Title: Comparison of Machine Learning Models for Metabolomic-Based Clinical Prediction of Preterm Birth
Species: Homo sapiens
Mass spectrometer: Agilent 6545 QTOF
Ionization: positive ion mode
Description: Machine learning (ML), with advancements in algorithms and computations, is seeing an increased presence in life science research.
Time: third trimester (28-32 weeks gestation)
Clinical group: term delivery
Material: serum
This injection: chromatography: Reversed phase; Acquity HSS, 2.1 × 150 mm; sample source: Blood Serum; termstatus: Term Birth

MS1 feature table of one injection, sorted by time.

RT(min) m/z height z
7.87 411.197 7.1e2 -
7.87 109.101 4.4e2 -
7.87 392.211 4.4e2 -
7.87 247.166 4.1e2 -
7.87 335.182 3.2e2 -
7.87 431.260 9.4e2 -
7.87 579.363 6.0e2 -
7.88 579.853 3.2e2 -
7.89 337.161 6.9e2 -
7.89 84.959 1.5e3 -
7.89 340.283 5.8e2 -
7.89 262.177 3.8e2 -
7.90 403.265 1.3e3 1
7.90 491.313 9.7e2 -
7.90 623.389 4.0e2 -
7.91 359.239 6.6e2 -
7.91 513.313 6.1e2 -
7.91 601.365 3.3e2 -
7.91 207.135 4.6e2 -
7.91 295.187 3.7e2 -
7.92 295.151 5.0e2 -
7.92 557.339 4.8e2 2
7.92 291.156 3.2e2 -
7.92 447.290 1.2e3 -
7.93 425.182 7.4e2 -
7.93 279.193 5.0e2 -
7.94 503.318 7.8e2 -
7.94 315.213 6.7e2 -
7.94 535.338 6.8e2 -
7.94 469.287 6.6e2 -
7.94 339.177 4.4e2 -
7.94 513.814 3.8e2 -
7.95 239.162 1.4e3 -
7.95 219.047 1.1e3 -
7.95 179.013 8.5e2 -
7.95 302.999 7.4e2 -
7.95 236.074 4.2e2 -
7.95 238.020 7.8e2 -
7.95 258.534 7.4e2 -
7.95 180.963 6.2e2 -
7.95 175.024 5.1e2 -
7.95 459.068 5.1e2 -
7.95 259.036 4.1e2 -
7.95 157.500 3.7e2 -
7.95 180.012 3.4e2 -
7.95 443.230 3.3e2 -
7.96 129.001 5.1e2 -
7.96 162.038 4.9e2 -
7.96 150.513 4.3e2 -
7.96 88.509 3.7e2 -
7.96 224.074 1.4e3 -
7.96 150.016 1.1e3 -
7.96 158.519 6.3e2 -
7.96 321.165 3.8e2 -
7.96 171.026 3.6e2 -
7.96 491.802 3.3e2 -
7.97 447.775 3.4e2 -
7.98 303.156 1.4e3 -
7.98 367.210 7.2e2 -
7.98 266.174 3.5e2 -
7.98 89.008 3.5e2 -
7.99 385.221 9.6e2 -
7.99 212.088 6.6e2 -
7.99 225.195 4.9e2 -
8.00 172.169 1.3e3 -
8.00 335.181 4.3e2 -
8.00 469.788 3.7e2 -
8.00 68.495 3.8e2 -
8.01 158.002 3.5e2 -
8.01 277.141 1.2e3 -
8.01 425.261 5.1e2 -
8.01 369.187 3.3e2 -
8.02 160.957 7.9e2 -
8.02 251.162 3.6e2 -
8.02 273.145 4.8e2 -
8.02 167.013 3.7e2 -
8.02 261.145 3.3e2 -
8.04 221.151 2.0e3 -
8.04 265.104 4.6e2 -
8.04 249.146 1.7e3 -
8.04 385.138 5.7e2 -
8.05 101.949 8.9e2 -
8.05 247.130 7.5e2 -
8.05 130.966 3.7e2 -
8.06 81.520 7.8e2 -
8.06 225.148 4.2e2 -
8.06 142.976 7.9e2 -
8.06 321.166 3.8e2 -
8.07 275.161 4.7e2 -
8.07 61.007 8.4e2 -
8.07 223.130 7.9e2 -
8.08 943.989 3.3e2 -
8.10 321.145 3.7e2 -
8.11 178.122 4.6e2 -
8.11 307.187 7.0e2 -
8.11 385.221 5.8e2 -
8.12 147.031 7.9e2 -
8.12 212.088 6.4e2 -
8.12 417.245 3.4e2 -
8.13 265.104 4.9e2 -
